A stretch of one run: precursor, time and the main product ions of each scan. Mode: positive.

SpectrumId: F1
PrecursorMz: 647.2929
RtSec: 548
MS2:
645.4691  999, 644.4497  76, 439.3780  67, 389.2323  104, 363.2138  71, 361.1976  101, 335.1763  79, 333.1645  335,
299.0589  93, 255.2286  61, 239.0934  108, 233.0751  67, 227.1251  114, 225.0417  64, 211.0949  97, 207.1038  79,
167.0545  136, 163.0784  96, 147.0475  150, 133.0848  110, 127.1116  71, 119.0518  141

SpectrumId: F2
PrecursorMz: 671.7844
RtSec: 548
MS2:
671.7845  999, 669.8033  41, 669.4977  106, 413.2627  42, 402.2342  85, 401.2314  99, 391.2444  116, 389.2251  74,
385.2312  45, 333.2006  46, 299.0606  62, 283.2615  76, 255.2328  41, 239.0963  43, 227.2048  77, 227.1304  67,
207.1056  54, 195.1004  57, 167.0563  126, 147.0428  44, 133.0876  82, 119.0514  86

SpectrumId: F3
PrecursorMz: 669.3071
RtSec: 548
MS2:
667.4932  417, 569.4081  213, 414.2681  265, 413.2654  249, 401.2283  951, 385.2336  887, 385.1993  377, 355.0715  233,
311.2968  249, 299.0618  265, 283.2661  321, 281.2478  225, 239.0947  253, 227.1285  213, 225.0439  277, 209.1131  277,
189.1035  221, 167.0541  441, 163.0789  790, 133.0859  257, 119.0507  999, 89.0590  397

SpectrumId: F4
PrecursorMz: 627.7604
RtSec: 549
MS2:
627.7589  999, 625.4739  238, 624.4600  231, 563.3765  132, 505.3387  141, 447.2912  262, 438.2881  166, 389.2527  201,
373.2336  130, 359.2186  128, 347.2199  171, 345.2066  227, 343.1869  171, 341.2086  134, 331.2061  128, 319.1852  164,
317.1714  166, 315.1569  203, 259.1641  143, 233.1710  128, 211.0932  205, 175.1340  205

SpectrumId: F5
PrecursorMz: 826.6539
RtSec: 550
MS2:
824.6469  78, 283.2640  139, 256.2355  192, 255.2323  849, 228.2043  133, 227.2007  999, 199.1695  108, 133.0856  33

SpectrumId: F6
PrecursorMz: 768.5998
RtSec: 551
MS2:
766.5408  81, 765.5844  108, 765.5444  93, 487.3058  102, 485.2867  189, 411.3660  90, 381.3697  107, 311.2971  121,
309.2767  113, 282.2509  210, 281.2484  999, 277.2175  193, 269.2445  82, 228.2054  110, 221.1380  88, 219.2112  104,
177.1113  96, 167.1048  85, 165.0879  98, 151.1133  80, 147.0473  109, 121.1038  75

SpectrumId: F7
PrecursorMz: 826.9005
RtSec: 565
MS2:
429.0886  190, 355.0752  227, 299.0616  257, 281.2426  157, 255.2302  407, 251.1274  467, 239.0987  162, 227.2022  407,
225.0463  235, 221.1428  172, 208.1049  227, 207.1050  879, 189.0925  315, 177.1110  440, 163.0782  557, 159.1002  357,
147.0468  575, 145.0679  425, 134.0896  222, 133.0853  999, 119.0508  704, 89.0587  265

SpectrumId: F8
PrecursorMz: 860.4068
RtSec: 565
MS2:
355.0695  142, 299.0609  128, 295.1568  101, 251.1306  400, 239.0946  217, 233.1200  135, 225.0423  123, 221.1375  106,
207.1043  641, 189.0935  257, 177.1113  307, 167.0550  156, 163.0781  478, 159.1010  131, 149.0444  138, 147.0469  496,
145.0674  160, 144.0772  105, 133.0855  999, 119.0518  554, 115.0750  167, 89.0591  399

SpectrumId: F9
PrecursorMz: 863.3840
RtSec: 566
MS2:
863.3845  999, 860.9096  12, 299.0606  10, 251.1299  19, 239.0944  23, 225.0427  13, 221.1375  11, 207.1046  37,
189.0938  18, 177.1121  26, 167.0553  13, 166.0891  11, 163.0781  31, 159.1013  14, 149.0440  12, 147.0468  39,
145.0674  14, 144.0773  11, 133.0852  70, 119.0520  38, 89.0591  30

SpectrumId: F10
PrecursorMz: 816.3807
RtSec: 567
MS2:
355.0698  156, 299.0617  159, 284.2650  115, 283.2626  480, 251.1304  389, 239.0947  330, 233.1206  111, 225.0426  139,
221.0835  120, 207.1044  613, 189.0934  284, 177.1116  362, 167.0546  211, 163.0781  435, 159.1010  107, 149.0444  129,
147.0469  574, 145.0673  224, 133.0856  999, 119.0518  730, 115.0746  128, 89.0587  516

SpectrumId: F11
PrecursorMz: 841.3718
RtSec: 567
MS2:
841.3710  999, 355.0692  9, 309.2773  9, 299.0614  11, 251.1311  16, 240.0969  8, 239.0953  28, 233.1208  9,
225.0426  15, 221.1388  8, 207.1041  34, 189.0946  14, 177.1119  29, 167.0555  17, 163.0786  30, 159.1004  10,
149.0449  9, 147.0464  32, 145.0676  9, 133.0856  61, 119.0518  44, 89.0590  30

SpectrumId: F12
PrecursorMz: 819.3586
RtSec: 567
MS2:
819.3583  999, 299.0614  7, 251.1307  12, 239.0939  24, 233.1197  7, 225.0427  7, 207.1051  24, 189.0931  11,
177.1126  16, 167.0548  14, 163.0782  21, 149.0443  10, 147.0465  27, 145.0671  8, 133.0855  41, 119.0515  31,
115.0744  7, 89.0588  26

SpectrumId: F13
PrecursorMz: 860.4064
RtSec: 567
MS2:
792.5910  160, 355.0682  209, 299.0596  137, 283.2636  188, 252.1324  115, 251.1307  507, 240.0965  119, 239.0953  358,
225.0421  184, 207.1046  682, 191.0715  125, 189.0941  265, 177.1123  481, 167.0554  197, 163.0780  549, 159.1013  200,
147.0464  598, 145.0680  198, 133.0851  999, 119.0516  563, 115.0744  116, 89.0588  459

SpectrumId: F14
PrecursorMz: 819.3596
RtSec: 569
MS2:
819.3588  999, 817.6237  15, 817.4562  16, 299.0603  27, 283.2654  14, 251.1319  28, 239.0938  38, 233.1188  14,
225.0406  16, 207.1042  36, 189.0953  21, 177.1108  25, 167.0542  26, 163.0782  38, 159.1006  16, 148.0460  19,
147.0465  41, 133.0856  97, 119.0514  67, 89.0593  33

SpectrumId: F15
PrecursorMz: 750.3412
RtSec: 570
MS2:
355.0687  158, 299.0614  250, 281.2468  155, 251.1304  491, 240.0945  145, 239.0946  369, 233.1197  172, 225.0418  165,
221.0845  159, 208.1066  186, 207.1038  872, 189.0936  237, 177.1118  334, 167.0551  424, 163.0783  643, 149.0439  181,
147.0465  782, 145.0677  156, 133.0852  780, 119.0519  999, 115.0749  140, 89.0589  611

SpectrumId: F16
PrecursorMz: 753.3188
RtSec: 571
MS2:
753.3187  999, 751.4166  17, 299.0629  12, 251.1303  18, 239.0952  22, 207.1043  26, 189.0937  16, 177.1117  11,
167.0550  23, 163.0781  27, 149.0442  21, 147.0467  40, 145.0680  10, 133.0853  47, 119.0511  38, 89.0589  36

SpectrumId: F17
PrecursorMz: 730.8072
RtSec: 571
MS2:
730.8069  999, 417.2257  15, 299.0634  14, 284.2661  20, 283.2628  39, 251.1310  17, 239.0943  26, 207.1041  26,
177.1120  12, 167.0550  34, 163.0780  26, 147.0464  35, 145.0690  12, 133.0852  31, 119.0519  41, 89.0590  33

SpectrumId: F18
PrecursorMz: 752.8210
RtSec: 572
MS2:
752.8185  999, 750.5626  20, 750.4346  26, 309.2804  56, 281.2453  28, 251.1346  21, 239.0962  39, 207.1038  65,
189.0933  34, 177.1122  33, 167.0542  57, 163.0798  51, 149.0440  37, 147.0473  53, 145.0658  35, 133.0852  70,
119.0530  56, 89.0585  63

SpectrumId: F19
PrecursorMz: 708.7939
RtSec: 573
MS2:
708.7942  999, 706.9159  26, 283.2644  21, 255.2322  20, 251.1279  16, 240.0958  17, 239.0953  28, 227.2017  36,
225.0431  16, 207.1041  33, 189.0943  18, 177.1150  16, 167.0559  44, 165.0597  16, 163.0780  33, 147.0472  40,
145.0649  17, 133.0861  53, 119.0513  72

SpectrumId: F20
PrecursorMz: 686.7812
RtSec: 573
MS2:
686.7803  999, 684.8926  25, 684.4918  26, 683.4834  23, 404.2504  21, 403.2477  41, 401.2270  35, 391.2480  26,
377.2279  34, 299.0591  21, 283.2650  24, 281.2454  25, 255.2311  24, 239.0968  37, 207.1039  26, 167.0552  38,
147.0475  25, 145.0657  21, 133.0841  36, 119.0521  61, 89.0597  36

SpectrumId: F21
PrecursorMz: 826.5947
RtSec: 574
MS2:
826.5916  240, 824.5976  173, 823.5754  129, 545.3337  101, 307.2619  105, 298.2826  232, 297.2775  999, 283.2623  217,
279.2355  97, 269.2481  293, 256.2325  185, 255.2303  609, 254.0594  86, 253.2000  88, 227.1982  103, 171.1372  190,
133.0852  238, 121.1003  127, 119.0532  177, 97.0678  84, 89.0574  110, 85.1022  122

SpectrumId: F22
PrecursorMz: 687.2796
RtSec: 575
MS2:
687.2783  999, 685.4949  299, 685.4296  137, 685.3785  183, 684.9023  101, 683.5347  74, 571.4376  104, 403.2458  94,
401.2295  109, 399.2162  147, 377.2285  221, 375.2142  167, 361.2381  87, 345.2024  152, 284.2663  247, 283.2621  238,
281.2483  106, 255.2331  110, 207.1039  81, 147.0455  96, 133.0880  98, 119.0488  90

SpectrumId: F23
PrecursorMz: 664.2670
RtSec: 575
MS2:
664.2664  999, 662.5068  205, 662.3952  71, 661.4984  205, 621.4174  155, 563.3761  115, 554.3740  72, 505.3326  95,
447.2899  133, 409.2676  70, 389.2533  138, 383.2203  73, 371.2394  84, 283.2628  129, 255.2312  80, 255.1536  91,
207.1067  79, 175.1324  104, 167.0544  72, 119.0505  121, 117.0899  136

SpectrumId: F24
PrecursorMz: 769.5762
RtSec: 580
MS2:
769.5798  999, 767.9317  16, 767.5876  16, 767.4316  22, 766.6262  8, 766.6067  14, 487.2964  8, 486.2992  9,
485.2872  36, 285.2659  16, 284.2664  47, 283.2614  35, 281.2505  11, 269.2476  9, 257.2374  8, 256.2355  10,
255.2340  15, 242.2219  8, 229.2081  21, 228.2036  31, 227.1998  32, 171.1358  10

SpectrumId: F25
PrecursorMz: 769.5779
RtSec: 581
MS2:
769.5783  999, 767.9320  7, 767.5976  12, 767.5462  8, 767.4251  9, 766.6263  8, 487.2926  7, 486.2932  9,
485.2907  21, 285.2694  9, 284.2670  29, 283.2615  31, 269.2473  6, 257.2376  6, 256.2359  12, 255.2327  12,
229.2066  11, 228.2036  25, 227.1988  31, 183.1043  6, 177.1109  9, 133.0853  9

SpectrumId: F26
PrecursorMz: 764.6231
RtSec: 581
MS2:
764.6200  60, 445.2930  32, 311.2938  68, 284.2664  198, 283.2634  936, 269.2477  81, 256.2358  83, 255.2317  533,
228.2034  152, 227.2006  999, 223.1316  30, 199.1680  55

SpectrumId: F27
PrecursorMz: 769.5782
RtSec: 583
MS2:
769.5775  999, 767.9302  43, 767.5953  60, 767.4260  46, 485.2848  106, 284.2684  35, 283.2603  66, 283.1720  74,
265.1678  29, 255.2302  32, 243.1187  29, 228.2001  44, 227.1995  48, 221.1380  81, 207.1039  31, 177.1118  135,
166.0865  32, 144.0751  83, 134.0878  32, 133.0856  137, 113.0585  28, 89.0599  60

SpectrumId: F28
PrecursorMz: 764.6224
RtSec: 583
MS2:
764.6149  98, 761.5518  111, 569.3151  85, 327.2009  81, 311.2936  214, 299.0606  94, 284.2661  145, 283.2628  999,
283.1738  169, 281.2477  94, 269.2464  120, 255.2326  470, 228.2025  131, 227.2003  817, 223.1324  93, 221.1371  221,
199.1685  253, 177.1126  474, 167.0564  159, 144.0775  155, 133.0856  390, 89.0580  151

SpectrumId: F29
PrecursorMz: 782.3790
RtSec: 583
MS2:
569.3190  145, 309.1895  143, 299.0603  134, 297.2814  145, 283.1738  505, 256.2357  165, 255.2322  349, 239.1512  139,
239.0930  160, 221.1376  291, 210.1149  215, 189.0931  156, 188.1026  267, 177.1121  964, 166.0908  253, 163.0780  169,
159.0981  146, 147.0469  131, 144.0768  136, 133.0857  999, 119.0519  172, 89.0593  361

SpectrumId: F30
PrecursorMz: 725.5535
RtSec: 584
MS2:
725.5530  999, 723.9030  10, 723.4009  19, 429.2627  11, 417.2210  11, 299.0587  13, 284.2638  9, 283.2635  15,
283.1755  9, 255.2292  10, 228.2074  13, 227.2006  16, 225.0451  12, 210.1186  9, 188.1035  8, 177.1111  22,
167.1153  9, 167.0551  10, 147.0459  9, 144.0748  10, 133.0852  28, 89.0583  21

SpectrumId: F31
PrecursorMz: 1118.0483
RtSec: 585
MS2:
1118.0481  336, 1115.5636  117, 355.0684  126, 339.1815  156, 299.0600  210, 251.1324  314, 239.0967  138, 233.1196  120,
221.1372  190, 207.1038  245, 189.0946  267, 177.1120  701, 166.0887  142, 163.0778  278, 159.1007  386, 147.0468  359,
145.0687  119, 133.0854  999, 119.0512  252, 115.0749  182, 89.0599  420, 87.0427  132

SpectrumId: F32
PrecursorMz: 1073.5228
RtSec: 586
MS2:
1073.5232  404, 1071.5417  128, 355.0700  101, 299.0631  173, 295.1564  146, 251.1315  352, 233.1198  113, 221.1379  168,
207.1052  468, 189.0943  222, 177.1122  464, 175.0970  170, 166.0906  119, 163.0787  386, 159.1004  250, 147.0465  475,
145.0673  223, 144.0776  118, 133.0861  999, 119.0521  410, 115.0752  127, 89.0596  395

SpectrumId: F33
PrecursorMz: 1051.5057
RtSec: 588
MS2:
1051.5038  384, 1049.5219  108, 355.0712  104, 299.0624  127, 295.1558  160, 251.1302  347, 239.0936  110, 233.1207  125,
221.1388  143, 207.1042  455, 191.0735  109, 189.0941  228, 177.1115  472, 166.0890  126, 163.0782  310, 159.1006  225,
147.0468  296, 145.0674  170, 133.0852  999, 119.0518  363, 115.0745  161, 89.0593  402

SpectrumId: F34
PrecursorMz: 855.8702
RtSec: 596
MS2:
855.8699  999, 853.9843  6, 299.0616  7, 251.1318  21, 239.0958  18, 225.0457  6, 221.0828  6, 208.1063  7,
207.1039  36, 191.0749  7, 189.0946  9, 177.1122  15, 167.0564  11, 163.0785  16, 159.1006  8, 149.0459  7,
147.0473  28, 145.0683  8, 133.0861  29, 119.0521  33, 115.0746  7, 89.0593  18

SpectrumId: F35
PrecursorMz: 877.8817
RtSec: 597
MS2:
877.8805  999, 299.0632  8, 251.1304  16, 241.0923  8, 239.0950  20, 225.0420  6, 221.1374  8, 207.1045  28,
189.0934  9, 188.1040  9, 177.1115  17, 167.0535  11, 163.0785  22, 159.1001  11, 149.0433  10, 147.0473  27,
145.0681  12, 144.0757  8, 133.0852  36, 119.0519  30, 115.0744  10, 89.0583  22

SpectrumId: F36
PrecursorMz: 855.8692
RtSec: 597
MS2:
855.8673  999, 299.0613  10, 251.1323  9, 239.0949  20, 225.0399  8, 207.1049  28, 177.1117  13, 167.0552  13,
163.0787  23, 159.1002  8, 149.0444  7, 148.0501  7, 147.0477  23, 145.0670  10, 133.0851  35, 119.0518  27,
115.0751  9, 89.0582  17

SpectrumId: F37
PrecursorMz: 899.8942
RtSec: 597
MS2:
899.8928  999, 420.8884  10, 299.0609  10, 251.1304  27, 239.0935  24, 226.9530  13, 225.0403  11, 224.1236  14,
221.0814  11, 207.1031  42, 177.1111  30, 167.0562  11, 163.0786  31, 147.0462  32, 133.0856  44, 119.0530  55,
89.0580  20

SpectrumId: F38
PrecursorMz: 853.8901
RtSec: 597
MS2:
851.3375  211, 355.0655  270, 300.0678  245, 251.1314  523, 239.0933  690, 233.1204  270, 226.9477  335, 221.0866  190,
207.1045  963, 202.1087  283, 189.0942  366, 177.1106  250, 168.0528  196, 167.0547  330, 164.0777  245, 163.0786  719,
149.0434  252, 147.0473  590, 134.0898  216, 133.0865  999, 119.0520  775, 89.0582  564

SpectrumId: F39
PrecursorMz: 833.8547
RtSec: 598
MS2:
833.8531  999, 818.0872  51, 714.0289  47, 532.3325  48, 362.9279  47, 309.2868  43, 283.2607  46, 275.1713  57,
239.0937  53, 226.9526  243, 225.0407  100, 218.9210  47, 207.1057  153, 168.0534  59, 163.0776  50, 159.1030  45,
151.0327  43, 147.0477  59, 133.0875  130, 119.0532  105, 115.0845  68, 89.0589  72

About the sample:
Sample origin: Homo sapiens
Acquired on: maXis
Study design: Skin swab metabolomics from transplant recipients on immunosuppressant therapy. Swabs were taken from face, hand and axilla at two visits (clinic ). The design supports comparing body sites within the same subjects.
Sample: method: reverse phase C18, ESI positive, maXis Impact HD; time: lab visit; extract: methanol 100%; side: Right; clinical group: transplant recipients, chronic illness; treatment: immunosuppressant therapy after organ transplant; material: hand skin swab
Title: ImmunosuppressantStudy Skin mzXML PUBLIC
